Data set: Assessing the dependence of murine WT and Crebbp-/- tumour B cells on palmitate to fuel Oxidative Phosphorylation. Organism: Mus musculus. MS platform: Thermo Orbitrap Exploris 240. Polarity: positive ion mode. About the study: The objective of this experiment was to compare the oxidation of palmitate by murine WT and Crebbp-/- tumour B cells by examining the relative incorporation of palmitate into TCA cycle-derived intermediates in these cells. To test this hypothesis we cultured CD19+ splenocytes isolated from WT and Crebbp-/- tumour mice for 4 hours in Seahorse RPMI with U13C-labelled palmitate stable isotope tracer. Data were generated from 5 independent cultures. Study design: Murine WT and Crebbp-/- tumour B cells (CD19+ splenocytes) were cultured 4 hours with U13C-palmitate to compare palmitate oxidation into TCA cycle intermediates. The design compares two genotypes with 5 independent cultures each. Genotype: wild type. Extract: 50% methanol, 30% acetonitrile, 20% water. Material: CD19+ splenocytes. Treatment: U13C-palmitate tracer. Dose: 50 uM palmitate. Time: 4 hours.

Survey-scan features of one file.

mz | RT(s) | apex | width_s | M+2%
401.195 | 491 | 6.2e4 | 22 | -
286.201 | 491 | 5.4e4 | 32 | -
112.076 | 491 | 5.1e4 | 28 | -
228.045 | 491 | 4.9e4 | 6 | -
84.044 | 492 | 9.1e5 | 6 | -
106.050 | 492 | 7.5e5 | 8 | -
76.039 | 492 | 6.4e5 | 7 | -
131.053 | 492 | 5.6e5 | 9 | -
424.187 | 492 | 4.3e5 | 25 | -
425.179 | 492 | 2.7e5 | 21 | -
135.067 | 492 | 1.7e5 | 10 | -
403.112 | 492 | 1.2e5 | 13 | -
88.058 | 492 | 9.5e4 | 9 | -
172.049 | 492 | 9.2e4 | 6 | -
394.189 | 492 | 8.3e4 | 12 | -
252.049 | 492 | 7.9e4 | 14 | -
240.123 | 492 | 6.2e4 | 15 | -
339.077 | 492 | 4.7e4 | 7 | -
134.063 | 493 | 4.3e5 | 7 | -
85.048 | 493 | 3.6e5 | 6 | -
362.159 | 493 | 3.5e5 | 9 | -
104.062 | 493 | 2.7e5 | 8 | -
105.065 | 493 | 1.7e5 | 7 | -
226.038 | 493 | 1.1e5 | 10 | -
530.271 | 493 | 1.0e5 | 6 | -
336.148 | 493 | 8.4e4 | 19 | -
193.028 | 493 | 7.9e4 | 15 | -
320.093 | 493 | 7.7e4 | 8 | -
332.562 | 493 | 7.3e4 | 17 | -
335.067 | 493 | 6.9e4 | 8 | -
227.034 | 493 | 6.4e4 | 13 | -
143.082 | 493 | 6.2e4 | 16 | -
295.114 | 493 | 5.5e4 | 6 | -
326.160 | 493 | 5.5e4 | 27 | -
243.134 | 493 | 4.7e4 | 8 | -
171.046 | 493 | 4.6e4 | 6 | -
213.095 | 494 | 8.8e5 | 33 | -
216.063 | 494 | 4.2e5 | 7 | -
86.051 | 494 | 3.4e5 | 8 | -
147.092 | 494 | 3.2e5 | 57 | -
103.058 | 494 | 3.0e5 | 7 | -
363.162 | 494 | 2.4e5 | 8 | -
87.055 | 494 | 2.2e5 | 7 | -
238.045 | 494 | 1.9e5 | 7 | -
427.151 | 494 | 1.5e5 | 8 | -
170.042 | 494 | 1.5e5 | 8 | -
364.165 | 494 | 1.1e5 | 7 | -
251.054 | 494 | 1.1e5 | 62 | -
290.072 | 494 | 8.9e4 | 10 | -
317.083 | 494 | 8.4e4 | 9 | -
449.133 | 494 | 7.5e4 | 8 | -
405.119 | 494 | 7.0e4 | 11 | -
321.096 | 494 | 6.5e4 | 7 | -
422.185 | 494 | 6.2e4 | 36 | -
482.121 | 494 | 5.7e4 | 5 | -
251.103 | 494 | 5.6e4 | 73 | -
224.092 | 494 | 5.3e4 | 27 | -
339.065 | 494 | 5.3e4 | 7 | -
196.038 | 494 | 4.9e4 | 11 | -
318.086 | 494 | 4.7e4 | 6 | -
230.150 | 494 | 4.5e4 | 43 | -
361.155 | 495 | 5.8e5 | 9 | -
148.063 | 495 | 2.3e5 | 7 | -
380.174 | 495 | 1.1e5 | 14 | -
381.130 | 495 | 1.0e5 | 10 | -
148.065 | 495 | 9.6e4 | 9 | -
319.090 | 495 | 8.7e4 | 10 | -
235.077 | 495 | 6.1e4 | 10 | -
350.327 | 495 | 5.6e4 | 54 | -
309.129 | 495 | 5.5e4 | 6 | -
149.060 | 495 | 5.3e4 | 35 | -
532.278 | 495 | 4.7e4 | 6 | -
227.200 | 496 | 6.4e4 | 113 | -
528.171 | 496 | 5.1e4 | 6 | -
383.137 | 496 | 5.1e4 | 10 | -
175.133 | 496 | 4.9e4 | 46 | -
186.124 | 497 | 5.8e5 | 26 | -
192.024 | 497 | 2.7e5 | 13 | -
341.072 | 497 | 4.8e4 | 6 | -
329.149 | 498 | 9.0e5 | 7 | 5
212.139 | 498 | 7.4e4 | 6 | -
226.107 | 498 | 6.6e4 | 41 | -
238.107 | 498 | 6.3e4 | 40 | -
289.139 | 499 | 6.0e4 | 68 | -
291.069 | 499 | 5.4e4 | 7 | -
123.055 | 500 | 1.1e5 | 27 | -
616.288 | 500 | 7.1e4 | 8 | -
540.237 | 500 | 7.0e4 | 6 | -
353.109 | 500 | 5.5e4 | 8 | -
195.138 | 500 | 5.5e4 | 97 | -
294.134 | 500 | 4.9e4 | 78 | -
265.118 | 500 | 4.9e4 | 10 | -
164.143 | 501 | 4.0e5 | 41 | -
275.091 | 501 | 1.0e5 | 6 | -
431.154 | 501 | 8.1e4 | 7 | -
421.174 | 501 | 6.1e4 | 7 | -
285.148 | 501 | 5.4e4 | 21 | -
199.169 | 501 | 4.7e4 | 136 | -
656.253 | 502 | 5.6e5 | 7 | 9
461.139 | 502 | 3.5e5 | 7 | -
